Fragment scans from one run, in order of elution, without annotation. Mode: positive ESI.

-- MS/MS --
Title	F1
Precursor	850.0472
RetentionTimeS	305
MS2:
(172.117 5%)
(245.940 6%)
(247.918 5%)
(275.740 5%)
(311.381 5%)
(348.970 8%)
(358.887 6%)
(383.124 6%)
(386.176 5%)
(391.944 7%)
(401.897 7%)
(409.179 5%)
(420.030 5%)
(431.937 5%)
(442.972 7%)
(460.996 6%)
(469.959 5%)
(474.705 5%)
(487.207 5%)
(533.786 5%)
(543.980 6%)
(562.246 5%)
(563.974 15%)
(583.970 9%)
(592.031 5%)
(625.374 5%)
(655.940 6%)
(655.983 7%)
(675.992 10%)
(807.615 6%)
(807.871 5%)
(808.004 100%)
(808.977 12%)
(809.004 12%)
(809.976 5%)
(850.036 33%)

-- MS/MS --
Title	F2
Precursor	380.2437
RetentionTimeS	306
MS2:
(87.033 20%)
(172.122 18%)
(181.058 19%)
(181.987 5%)
(186.003 20%)
(217.126 22%)
(225.171 19%)
(227.108 13%)
(239.146 19%)
(249.154 27%)
(268.161 20%)
(275.113 6%)
(289.218 18%)
(291.175 20%)
(291.198 23%)
(292.125 17%)
(293.731 5%)
(311.091 12%)
(317.185 24%)
(334.241 22%)
(338.088 15%)
(340.048 15%)
(380.247 100%)

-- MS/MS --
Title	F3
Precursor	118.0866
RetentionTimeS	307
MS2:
(118.049 18%)
(118.087 100%)

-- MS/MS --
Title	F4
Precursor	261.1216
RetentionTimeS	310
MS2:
(129.094 18%)
(133.104 63%)
(155.067 45%)
(201.071 50%)
(216.115 52%)
(228.996 43%)
(243.195 100%)

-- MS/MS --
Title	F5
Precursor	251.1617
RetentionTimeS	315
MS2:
(195.086 7%)
(233.084 8%)
(247.003 11%)
(247.118 13%)
(247.279 6%)
(251.159 100%)

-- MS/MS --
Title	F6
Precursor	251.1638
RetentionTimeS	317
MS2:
(97.049 85%)
(115.107 67%)
(175.138 100%)
(195.104 89%)
(203.058 58%)
(230.045 95%)

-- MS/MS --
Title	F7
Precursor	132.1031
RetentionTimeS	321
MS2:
(86.068 9%)
(86.081 12%)
(86.096 52%)
(132.104 100%)

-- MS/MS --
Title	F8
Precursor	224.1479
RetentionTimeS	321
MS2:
(97.011 11%)
(97.044 24%)
(98.040 23%)
(125.050 35%)
(133.047 25%)
(151.070 17%)
(159.966 17%)
(178.118 7%)
(179.150 24%)
(179.181 18%)
(183.178 11%)
(191.831 6%)
(201.132 100%)
(201.964 13%)
(202.136 21%)
(203.948 7%)
(207.144 14%)
(219.143 32%)
(224.146 32%)

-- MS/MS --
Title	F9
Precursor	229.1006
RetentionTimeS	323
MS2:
(131.965 39%)
(141.098 35%)
(142.108 36%)
(169.895 19%)
(181.038 19%)
(181.096 100%)
(183.179 17%)
(200.057 22%)
(210.096 23%)
(211.110 22%)
(221.145 17%)
(229.099 41%)

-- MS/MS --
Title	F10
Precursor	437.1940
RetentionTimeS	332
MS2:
(163.112 7%)
(187.110 7%)
(195.098 2%)
(220.132 11%)
(228.186 5%)
(233.171 11%)
(283.043 5%)
(294.869 7%)
(297.720 3%)
(314.165 10%)
(326.085 12%)
(327.033 9%)
(361.160 5%)
(394.933 6%)
(402.092 5%)
(435.238 6%)
(437.193 100%)

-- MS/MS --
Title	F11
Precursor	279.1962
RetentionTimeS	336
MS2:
(104.051 9%)
(165.057 8%)
(166.082 3%)
(201.113 7%)
(205.091 19%)
(223.136 19%)
(233.145 7%)
(261.212 10%)
(263.158 8%)
(271.902 3%)
(279.193 100%)

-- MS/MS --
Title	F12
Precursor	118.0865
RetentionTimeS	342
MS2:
(85.941 11%)
(118.084 100%)

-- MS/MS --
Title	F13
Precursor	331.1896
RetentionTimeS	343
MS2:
(161.909 7%)
(164.933 5%)
(195.079 20%)
(257.830 5%)
(271.109 14%)
(273.176 20%)
(295.231 22%)
(315.227 100%)
(316.177 8%)
(329.668 27%)
(331.187 15%)

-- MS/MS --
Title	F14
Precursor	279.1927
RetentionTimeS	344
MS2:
(121.061 10%)
(137.066 9%)
(137.084 11%)
(151.061 11%)
(161.100 4%)
(165.045 14%)
(173.042 15%)
(183.813 5%)
(192.110 12%)
(221.116 6%)
(223.147 16%)
(248.170 12%)
(277.154 15%)
(277.188 18%)
(279.193 100%)

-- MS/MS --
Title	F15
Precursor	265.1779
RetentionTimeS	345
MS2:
(120.081 6%)
(147.092 2%)
(171.063 12%)
(207.057 6%)
(247.100 7%)
(247.176 8%)
(248.209 5%)
(265.178 100%)

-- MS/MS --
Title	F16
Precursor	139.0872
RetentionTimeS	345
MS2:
(121.077 27%)
(139.088 100%)

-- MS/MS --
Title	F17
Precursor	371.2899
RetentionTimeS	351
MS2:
(129.068 24%)
(130.049 100%)
(130.075 16%)
(130.139 13%)
(147.078 40%)
(209.084 15%)
(225.221 21%)
(242.244 17%)
(250.158 6%)
(329.008 16%)
(341.090 21%)
(348.988 13%)
(353.266 9%)
(354.259 15%)

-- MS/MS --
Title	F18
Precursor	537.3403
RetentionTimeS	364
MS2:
(86.097 49%)
(104.052 15%)
(105.052 10%)
(112.075 7%)
(129.098 12%)
(143.116 13%)
(160.047 17%)
(162.039 7%)
(171.111 10%)
(172.118 7%)
(173.120 8%)
(185.165 11%)
(187.146 12%)
(199.179 8%)
(201.117 14%)
(203.106 8%)
(215.139 28%)
(231.149 8%)
(243.152 8%)
(258.152 8%)
(270.182 15%)
(284.150 13%)
(302.121 7%)
(302.153 13%)
(303.153 9%)
(330.082 8%)
(330.147 34%)
(331.156 9%)
(332.143 7%)
(397.279 8%)
(401.223 11%)
(402.310 7%)
(429.220 17%)
(430.197 9%)
(512.254 8%)
(537.338 100%)

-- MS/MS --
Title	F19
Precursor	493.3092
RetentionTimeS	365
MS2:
(219.072 6%)
(225.143 5%)
(229.156 11%)
(244.126 4%)
(293.172 4%)
(364.148 5%)
(383.077 7%)
(385.032 4%)
(440.073 6%)
(468.966 2%)
(493.316 100%)

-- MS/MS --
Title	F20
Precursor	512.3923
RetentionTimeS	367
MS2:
(104.056 14%)
(120.078 20%)
(121.084 12%)
(171.135 12%)
(182.112 12%)
(183.119 11%)
(197.170 9%)
(200.142 13%)
(234.170 4%)
(240.184 16%)
(241.073 8%)
(241.117 16%)
(241.991 5%)
(243.133 6%)
(255.199 16%)
(255.241 12%)
(256.217 10%)
(257.192 4%)
(261.294 5%)
(267.060 11%)
(273.195 12%)
(307.117 11%)
(312.291 54%)
(315.193 12%)
(338.301 4%)
(373.190 10%)
(389.236 9%)
(512.391 100%)

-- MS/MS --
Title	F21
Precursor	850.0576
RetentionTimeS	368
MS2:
(232.916 10%)
(236.909 9%)
(245.946 14%)
(248.917 15%)
(251.793 10%)
(288.935 15%)
(291.111 10%)
(293.216 9%)
(298.917 9%)
(302.156 11%)
(316.137 13%)
(319.928 15%)
(343.234 11%)
(346.114 11%)
(359.933 12%)
(371.960 11%)
(429.959 15%)
(431.940 10%)
(448.734 12%)
(459.233 11%)
(485.315 11%)
(543.936 12%)
(563.976 17%)
(675.945 19%)
(678.991 15%)
(695.983 21%)
(730.430 10%)
(765.907 13%)
(776.494 11%)
(807.813 10%)
(807.876 15%)
(807.937 25%)
(807.999 100%)
(808.906 13%)
(808.961 15%)
(809.022 19%)

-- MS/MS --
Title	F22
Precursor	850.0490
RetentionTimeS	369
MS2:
(186.087 12%)
(187.088 9%)
(228.911 7%)
(233.019 6%)
(245.907 7%)
(257.132 6%)
(266.928 5%)
(283.134 10%)
(289.091 8%)
(291.950 6%)
(299.937 9%)
(309.222 8%)
(319.927 5%)
(331.984 7%)
(347.199 7%)
(355.251 10%)
(360.901 6%)
(388.957 6%)
(389.219 5%)
(451.950 11%)
(543.941 6%)
(563.978 5%)
(644.806 7%)
(654.321 6%)
(655.966 9%)
(675.872 6%)
(675.991 14%)
(693.372 6%)
(753.934 6%)
(807.856 6%)
(808.009 100%)
(808.111 6%)
(809.023 16%)
(831.331 7%)
(848.435 6%)
(850.046 44%)

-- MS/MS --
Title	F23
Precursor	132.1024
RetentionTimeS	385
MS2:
(85.936 41%)
(86.090 100%)
(97.024 46%)

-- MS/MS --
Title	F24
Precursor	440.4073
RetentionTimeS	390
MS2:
(123.127 10%)
(166.123 7%)
(172.065 6%)
(203.078 8%)
(225.221 7%)
(283.230 10%)
(283.271 9%)
(284.267 8%)
(291.236 4%)
(300.292 7%)
(301.117 10%)
(338.151 5%)
(340.252 5%)
(340.279 5%)
(340.321 20%)
(341.327 7%)
(413.934 2%)
(425.358 3%)
(438.186 5%)
(440.409 100%)

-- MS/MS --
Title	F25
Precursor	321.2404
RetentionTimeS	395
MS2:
(233.938 4%)
(321.242 100%)

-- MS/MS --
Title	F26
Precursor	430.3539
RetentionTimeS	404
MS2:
(85.006 13%)
(93.074 13%)
(108.883 12%)
(146.058 8%)
(146.081 29%)
(164.091 8%)
(171.086 5%)
(183.215 10%)
(199.137 16%)
(219.075 11%)
(268.244 17%)
(283.104 9%)
(295.183 10%)
(301.128 9%)
(311.291 15%)
(315.111 10%)
(341.246 13%)
(341.309 83%)
(342.272 6%)
(342.314 17%)
(369.293 31%)
(370.291 14%)
(371.302 6%)
(385.039 8%)
(412.306 9%)
(412.346 35%)
(413.334 7%)
(413.358 14%)
(414.035 9%)
(430.349 100%)

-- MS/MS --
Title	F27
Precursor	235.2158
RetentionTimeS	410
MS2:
(123.095 7%)
(166.146 3%)
(235.216 100%)

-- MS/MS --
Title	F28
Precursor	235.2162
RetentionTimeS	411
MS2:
(230.893 9%)
(235.220 100%)

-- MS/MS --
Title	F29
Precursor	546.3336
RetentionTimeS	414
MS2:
(97.100 3%)
(183.064 3%)
(187.148 2%)
(228.788 3%)
(245.139 3%)
(262.996 3%)
(263.046 50%)
(264.052 4%)
(265.001 3%)
(291.087 3%)
(312.202 2%)
(319.109 39%)
(319.706 2%)
(320.105 4%)
(337.090 2%)
(337.122 2%)
(338.116 3%)
(375.116 5%)
(375.172 75%)
(376.172 22%)
(431.156 4%)
(431.191 7%)
(431.232 27%)
(432.238 17%)
(453.204 2%)
(456.399 2%)
(487.186 5%)
(487.291 100%)
(488.122 2%)
(488.295 27%)
(489.318 5%)
(490.304 2%)
(490.327 2%)
(505.295 3%)
(509.303 3%)

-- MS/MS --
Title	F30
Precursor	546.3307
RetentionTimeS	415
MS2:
(219.160 3%)
(243.074 4%)
(250.235 7%)
(262.980 7%)
(263.046 65%)
(264.045 6%)
(265.057 3%)
(266.004 3%)
(282.059 4%)
(319.110 66%)
(320.114 4%)
(320.217 4%)
(321.116 4%)
(375.170 100%)
(376.173 35%)
(377.183 5%)
(378.187 4%)
(384.200 3%)
(394.190 5%)
(411.201 3%)
(417.194 4%)
(431.233 36%)
(432.220 8%)
(432.241 13%)
(433.242 4%)
(485.277 3%)
(487.139 2%)
(487.204 4%)
(487.296 96%)
(488.295 42%)
(489.314 7%)
(505.279 4%)
(505.307 3%)
(509.284 14%)
(523.451 3%)
(544.366 7%)

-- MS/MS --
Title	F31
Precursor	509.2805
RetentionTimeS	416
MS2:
(120.086 7%)
(129.102 4%)
(172.059 3%)
(222.166 5%)
(228.135 5%)
(233.173 4%)
(239.238 4%)
(320.315 6%)
(412.698 2%)
(433.229 4%)
(439.290 3%)
(448.311 3%)
(453.226 6%)
(454.247 4%)
(489.316 9%)
(507.189 4%)
(507.274 17%)
(509.275 100%)

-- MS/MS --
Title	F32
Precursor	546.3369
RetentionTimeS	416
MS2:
(95.073 5%)
(183.096 3%)
(187.081 4%)
(195.003 3%)
(233.089 3%)
(263.039 26%)
(264.007 3%)
(264.044 6%)
(281.056 3%)
(295.145 6%)
(298.996 2%)
(319.107 27%)
(320.107 6%)
(328.164 3%)
(374.193 3%)
(375.170 64%)
(376.056 2%)
(376.177 12%)
(393.172 4%)
(431.123 5%)
(431.233 32%)
(432.176 2%)
(432.225 6%)
(432.257 5%)
(433.242 2%)
(475.369 5%)
(487.175 4%)
(487.298 100%)
(487.369 4%)
(488.139 3%)
(488.297 24%)
(489.294 6%)
(509.268 2%)

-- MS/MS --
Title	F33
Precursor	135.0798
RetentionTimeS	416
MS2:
(95.050 12%)
(107.051 33%)
(117.069 11%)
(135.082 100%)

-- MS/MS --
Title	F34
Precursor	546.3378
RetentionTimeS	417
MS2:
(114.045 7%)
(114.098 5%)
(199.115 6%)
(201.121 10%)
(215.143 3%)
(228.130 5%)
(263.043 18%)
(279.135 7%)
(291.089 5%)
(302.099 4%)
(319.031 5%)
(319.111 17%)
(320.102 8%)
(320.122 6%)
(320.989 6%)
(335.016 6%)
(375.134 9%)
(375.179 42%)
(376.119 7%)
(376.177 7%)
(377.171 3%)
(393.178 5%)
(414.226 4%)
(426.218 5%)
(431.233 58%)
(432.219 9%)
(432.242 9%)
(456.317 4%)
(487.296 100%)
(488.148 4%)
(488.295 35%)
(489.295 6%)
(489.341 5%)
(505.315 4%)
(507.327 4%)
(524.118 4%)

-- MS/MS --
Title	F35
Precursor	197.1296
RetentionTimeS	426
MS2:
(169.129 10%)
(197.129 100%)

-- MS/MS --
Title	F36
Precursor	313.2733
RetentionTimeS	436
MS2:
(88.937 23%)
(109.098 79%)
(121.108 78%)
(197.132 72%)
(201.115 55%)
(201.181 100%)
(257.237 39%)
(311.146 71%)
(311.236 68%)

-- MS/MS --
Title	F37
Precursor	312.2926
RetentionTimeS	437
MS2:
(252.855 49%)
(253.083 70%)
(279.113 100%)
(295.297 100%)
(306.238 49%)
(310.158 97%)

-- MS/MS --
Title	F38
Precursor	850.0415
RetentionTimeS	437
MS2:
(129.107 13%)
(172.987 15%)
(212.968 10%)
(216.060 10%)
(238.148 8%)
(245.931 20%)
(249.905 8%)
(275.217 7%)
(301.150 8%)
(315.116 8%)
(331.150 11%)
(348.974 9%)
(353.284 8%)
(359.942 12%)
(360.936 8%)
(369.159 9%)
(410.259 8%)
(451.945 13%)
(471.960 9%)
(519.252 11%)
(520.819 11%)
(523.908 8%)
(530.242 9%)
(563.938 20%)
(605.551 7%)
(619.327 8%)
(655.951 13%)
(659.307 14%)
(675.964 9%)
(676.022 8%)
(693.971 11%)
(717.443 9%)
(807.852 14%)
(808.004 100%)
(808.971 19%)
(809.030 10%)

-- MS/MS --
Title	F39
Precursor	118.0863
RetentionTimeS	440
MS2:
(118.002 13%)
(118.087 100%)
(118.148 3%)

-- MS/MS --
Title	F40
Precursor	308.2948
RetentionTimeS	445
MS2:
(137.111 11%)
(142.107 6%)
(148.120 6%)
(156.135 18%)
(170.155 9%)
(179.146 9%)
(180.185 16%)
(189.156 10%)
(193.194 10%)
(198.194 22%)
(213.205 10%)
(226.214 7%)
(238.221 8%)
(266.240 8%)
(273.254 29%)
(274.249 6%)
(291.074 5%)
(291.208 11%)
(291.269 66%)
(292.272 17%)
(306.211 12%)
(308.299 100%)

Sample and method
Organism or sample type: Staphylococcus haemolyticus
Acquired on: maXis
Preparation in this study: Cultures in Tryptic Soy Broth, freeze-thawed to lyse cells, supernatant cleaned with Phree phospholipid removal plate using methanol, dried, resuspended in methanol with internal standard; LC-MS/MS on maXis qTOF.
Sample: extract: methanol; setting: healthy human skin isolate; medium: Tryptic Soy Broth; material: bacterial culture supernatant extract
Dataset: Staphylococcus healthy skin isolates
